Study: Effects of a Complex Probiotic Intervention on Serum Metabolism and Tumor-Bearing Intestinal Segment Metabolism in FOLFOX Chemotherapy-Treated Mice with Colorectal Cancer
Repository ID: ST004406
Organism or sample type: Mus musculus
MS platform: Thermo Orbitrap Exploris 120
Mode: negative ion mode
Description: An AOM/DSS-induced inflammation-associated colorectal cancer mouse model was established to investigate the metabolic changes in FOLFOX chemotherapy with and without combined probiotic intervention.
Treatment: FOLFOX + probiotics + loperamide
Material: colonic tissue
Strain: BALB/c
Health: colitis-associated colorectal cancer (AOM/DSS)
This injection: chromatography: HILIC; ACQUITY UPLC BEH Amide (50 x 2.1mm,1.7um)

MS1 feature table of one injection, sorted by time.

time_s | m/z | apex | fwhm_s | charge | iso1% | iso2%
104 | 166.050 | 1.3e5 | 6 | - | - | -
104 | 358.080 | 1.2e5 | 11 | - | - | -
104 | 365.137 | 1.2e5 | 5 | - | - | -
104 | 164.035 | 1.1e5 | 23 | - | - | -
104 | 436.108 | 1.1e5 | 3 | - | - | -
104 | 762.539 | 1.2e6 | 5 | - | - | -
104 | 803.588 | 1.2e6 | 4 | 1 | 53 | -
104 | 229.155 | 8.9e5 | 7 | 1 | 17 | -
104 | 518.359 | 5.3e5 | 4 | - | - | -
104 | 159.029 | 5.0e5 | 34 | - | - | -
104 | 142.025 | 4.6e5 | 39 | - | - | -
104 | 687.546 | 4.2e5 | 5 | 1 | 37 | -
104 | 325.061 | 3.2e5 | 10 | - | - | -
104 | 364.123 | 2.5e5 | 10 | - | - | -
104 | 347.108 | 2.3e5 | 11 | - | - | -
104 | 862.528 | 2.3e5 | 4 | - | - | -
104 | 161.035 | 2.3e5 | 27 | - | - | -
104 | 786.574 | 1.9e5 | 4 | - | - | -
104 | 1024.677 | 1.8e5 | 3 | - | - | -
104 | 841.562 | 1.7e5 | 4 | - | - | -
104 | 1027.652 | 1.7e5 | 4 | - | - | -
104 | 891.568 | 1.7e5 | 4 | - | - | -
104 | 939.626 | 1.7e5 | 3 | - | - | -
104 | 630.374 | 1.4e5 | 3 | - | - | -
104 | 390.114 | 1.3e5 | 8 | - | - | -
104 | 164.071 | 1.1e5 | 7 | - | - | -
105 | 747.563 | 8.5e5 | 5 | 1 | 43 | -
105 | 110.975 | 8.3e5 | 4 | - | - | -
105 | 374.074 | 7.5e5 | 4 | - | - | -
105 | 146.027 | 6.8e5 | 5 | - | - | -
105 | 83.025 | 5.3e5 | 32 | - | - | -
105 | 813.540 | 5.0e5 | 3 | - | - | -
105 | 750.538 | 3.1e5 | 4 | 1 | 57 | -
105 | 322.113 | 2.6e5 | 13 | - | - | -
105 | 138.055 | 1.7e5 | 3 | - | - | -
105 | 234.975 | 1.3e5 | 18 | - | - | -
105 | 156.066 | 1.1e5 | 5 | - | - | -
106 | 155.001 | 1.3e6 | 29 | - | - | -
106 | 733.547 | 9.8e5 | 4 | 1 | 47 | -
106 | 736.522 | 5.6e5 | 5 | - | - | -
106 | 392.181 | 5.5e5 | 4 | - | - | -
106 | 492.344 | 4.9e5 | 4 | 1 | 26 | -
106 | 626.344 | 4.6e5 | 4 | 1 | 43 | -
106 | 979.629 | 3.9e5 | 3 | 1 | 60 | -
106 | 455.176 | 3.9e5 | 4 | - | - | -
106 | 162.022 | 3.4e5 | 4 | - | - | -
106 | 641.353 | 2.7e5 | 5 | - | - | -
106 | 629.319 | 2.4e5 | 3 | - | - | -
106 | 172.957 | 2.3e5 | 17 | - | - | -
106 | 148.007 | 2.0e5 | 5 | - | - | -
106 | 723.518 | 1.6e5 | 4 | - | - | -
106 | 379.097 | 1.4e5 | 11 | - | - | -
106 | 182.031 | 1.2e5 | 9 | - | - | -
106 | 605.319 | 1.1e6 | 3 | 1 | 27 | -
106 | 564.365 | 6.3e5 | 3 | 1 | 33 | -
106 | 578.299 | 5.4e5 | 3 | 1 | 35 | -
106 | 905.514 | 5.4e5 | 3 | 1 | 59 | -
106 | 666.468 | 4.3e5 | 3 | - | - | -
106 | 143.991 | 4.2e5 | 26 | - | - | -
106 | 359.066 | 3.5e5 | 3 | - | - | -
106 | 362.041 | 3.1e5 | 3 | - | - | -
106 | 604.323 | 2.9e5 | 3 | - | - | -
106 | 567.339 | 2.9e5 | 3 | - | - | -
106 | 893.550 | 2.0e5 | 3 | - | - | -
106 | 351.083 | 1.9e5 | 14 | - | - | -
106 | 340.059 | 1.9e5 | 3 | - | - | -
106 | 335.022 | 1.8e5 | 3 | - | - | -
106 | 371.242 | 1.7e5 | 9 | - | - | -
106 | 669.443 | 1.5e5 | 3 | - | - | -
106 | 174.992 | 1.2e5 | 15 | - | - | -
106 | 101.980 | 1.2e5 | 18 | - | - | -
106 | 313.040 | 1.1e5 | 3 | - | - | -
107 | 664.453 | 7.8e5 | 3 | 1 | 43 | -
107 | 869.552 | 6.0e5 | 4 | 1 | 49 | -
107 | 604.358 | 5.9e5 | 3 | 1 | 33 | -
107 | 585.350 | 5.5e5 | 3 | - | - | -
107 | 607.333 | 3.0e5 | 3 | - | - | -
107 | 236.991 | 2.8e5 | 7 | - | - | -
107 | 154.947 | 2.1e5 | 17 | - | - | -
107 | 259.012 | 1.7e5 | 7 | - | - | -
107 | 389.289 | 1.7e5 | 45 | - | - | -
107 | 360.158 | 1.3e5 | 3 | - | - | -
107 | 222.037 | 1.3e5 | 10 | - | - | -
108 | 583.335 | 1.2e6 | 3 | 1 | 26 | -
108 | 488.313 | 1.1e6 | 3 | 1 | 28 | -
108 | 528.308 | 1.0e6 | 4 | 1 | 39 | -
108 | 541.324 | 9.2e5 | 4 | - | - | -
108 | 549.290 | 5.8e5 | 3 | - | - | -
108 | 486.297 | 5.5e5 | 3 | - | - | -
108 | 527.310 | 4.3e5 | 3 | - | - | -
108 | 546.315 | 4.0e5 | 3 | - | - | -
108 | 476.312 | 3.8e5 | 3 | - | - | -
108 | 867.537 | 3.6e5 | 3 | 1 | 54 | -
108 | 667.429 | 3.3e5 | 3 | - | - | -
108 | 565.265 | 3.2e5 | 3 | - | - | -
108 | 619.370 | 3.1e5 | 3 | - | - | -
108 | 423.153 | 2.6e5 | 5 | - | - | -
108 | 622.367 | 2.1e5 | 3 | - | - | -
108 | 383.075 | 2.0e5 | 7 | - | - | -
108 | 429.060 | 1.9e5 | 8 | - | - | -
108 | 540.326 | 1.9e5 | 4 | - | - | -
108 | 101.019 | 1.8e5 | 12 | - | - | -
108 | 641.412 | 1.7e5 | 3 | - | - | -
108 | 640.408 | 1.7e5 | 3 | - | - | -
108 | 662.437 | 1.7e5 | 3 | - | - | -
108 | 563.248 | 1.3e6 | 3 | 1 | 27 | -
108 | 909.545 | 1.0e6 | 3 | 1 | 52 | -
108 | 907.530 | 5.5e5 | 4 | 1 | 51 | -
108 | 638.436 | 5.0e5 | 4 | - | - | -
108 | 485.090 | 4.1e5 | 17 | - | - | -
108 | 983.642 | 3.1e5 | 3 | - | - | -
108 | 843.536 | 2.9e5 | 3 | - | - | -
108 | 740.369 | 2.9e5 | 3 | - | - | -
108 | 86.024 | 2.8e5 | 21 | - | - | -
108 | 967.548 | 2.7e5 | 3 | - | - | -
108 | 209.066 | 1.8e5 | 18 | - | - | -
108 | 158.988 | 1.8e5 | 19 | - | - | -
108 | 187.040 | 1.5e5 | 9 | - | - | -
109 | 636.422 | 1.3e6 | 3 | 1 | 31 | -
109 | 560.273 | 1.0e6 | 3 | 1 | 26 | -
109 | 210.016 | 9.7e5 | 8 | - | - | -
109 | 293.175 | 8.4e5 | 43 | - | - | -
109 | 581.319 | 7.5e5 | 3 | - | - | -
109 | 520.255 | 4.9e5 | 3 | - | - | -
109 | 275.022 | 4.7e5 | 5 | - | - | -
109 | 98.395 | 4.4e5 | 3 | - | - | -
109 | 653.340 | 4.0e5 | 3 | - | - | -
109 | 183.027 | 4.0e5 | 11 | - | - | -
109 | 981.628 | 3.5e5 | 2 | - | - | -
109 | 226.082 | 3.5e5 | 4 | - | - | -
109 | 639.397 | 3.5e5 | 3 | - | - | -
109 | 149.045 | 3.4e5 | 16 | - | - | -
109 | 488.089 | 3.3e5 | 10 | - | - | -
109 | 484.279 | 3.2e5 | 3 | - | - | -
109 | 121.029 | 3.1e5 | 37 | - | - | -
109 | 164.056 | 2.7e5 | 17 | - | - | -
109 | 583.309 | 2.7e5 | 3 | - | - | -
109 | 98.506 | 2.4e5 | 3 | - | - | -
109 | 392.118 | 2.0e5 | 4 | - | - | -
109 | 604.309 | 2.0e5 | 5 | - | - | -
109 | 72.009 | 1.7e5 | 35 | - | - | -
109 | 350.057 | 1.7e5 | 17 | - | - | -
109 | 356.170 | 1.4e5 | 7 | - | - | -
109 | 164.035 | 1.4e5 | 4 | - | - | -
109 | 253.038 | 1.3e5 | 34 | - | - | -
109 | 309.279 | 1.3e5 | 36 | - | - | -
109 | 125.035 | 1.2e5 | 33 | - | - | -
110 | 247.111 | 1.0e6 | 3 | - | - | -
110 | 557.318 | 9.9e5 | 3 | - | - | -
110 | 130.014 | 9.6e5 | 19 | - | - | -
110 | 502.292 | 6.1e5 | 3 | - | - | -
110 | 977.586 | 4.1e5 | 3 | - | - | -
110 | 957.628 | 3.9e5 | 5 | - | - | -
110 | 652.309 | 3.8e5 | 4 | - | - | -
110 | 179.031 | 3.2e5 | 16 | - | - | -
110 | 634.406 | 2.9e5 | 3 | - | - | -
110 | 596.286 | 2.9e5 | 3 | - | - | -
110 | 241.046 | 2.5e5 | 25 | - | - | -
110 | 112.040 | 2.3e5 | 27 | - | - | -
110 | 148.040 | 2.1e5 | 31 | - | - | -
110 | 517.281 | 2.1e5 | 3 | - | - | -
110 | 777.381 | 1.8e5 | 3 | - | - | -
110 | 193.001 | 1.7e5 | 14 | - | - | -
110 | 96.009 | 1.6e5 | 35 | - | - | -
110 | 346.054 | 1.3e5 | 17 | - | - | -
110 | 328.235 | 1.3e5 | 34 | - | - | -
110 | 499.277 | 1.3e6 | 3 | - | - | -
110 | 521.258 | 1.3e6 | 3 | - | - | -
110 | 534.258 | 7.5e5 | 3 | - | - | -
110 | 448.281 | 6.4e5 | 3 | - | - | -
110 | 111.947 | 5.3e5 | 51 | - | - | -
110 | 855.499 | 4.3e5 | 3 | - | - | -
110 | 897.574 | 3.9e5 | 4 | - | - | -
110 | 190.017 | 3.8e5 | 3 | - | - | -
110 | 458.264 | 3.1e5 | 3 | - | - | -
110 | 104.034 | 2.8e5 | 12 | - | - | -
110 | 119.016 | 1.7e5 | 29 | - | - | -
110 | 169.061 | 1.7e5 | 11 | - | - | -
110 | 87.020 | 1.5e5 | 3 | - | - | -
110 | 114.056 | 1.4e5 | 30 | - | - | -
111 | 611.365 | 1.3e6 | 3 | - | - | -
111 | 699.382 | 1.1e6 | 4 | - | - | -
111 | 628.307 | 1.1e6 | 3 | 1 | 34 | -
111 | 537.232 | 9.1e5 | 3 | - | - | -
111 | 552.328 | 8.4e5 | 3 | - | - | -
111 | 612.314 | 7.7e5 | 3 | - | - | -
111 | 985.658 | 6.3e5 | 3 | 1 | 61 | -
111 | 838.557 | 6.1e5 | 3 | 1 | 43 | -
111 | 224.067 | 5.9e5 | 9 | - | - | -
111 | 666.315 | 5.9e5 | 3 | - | - | -
111 | 144.030 | 5.1e5 | 39 | - | - | -
111 | 88.040 | 4.9e5 | 34 | - | - | -
111 | 562.385 | 4.7e5 | 3 | - | - | -
111 | 808.507 | 3.8e5 | 4 | - | - | -
111 | 95.025 | 3.2e5 | 21 | - | - | -
111 | 308.000 | 2.8e5 | 38 | - | - | -
111 | 832.507 | 2.8e5 | 4 | - | - | -
111 | 179.037 | 1.7e5 | 34 | - | - | -
112 | 434.266 | 1.2e6 | 3 | - | - | -
112 | 610.296 | 1.2e6 | 3 | - | - | -
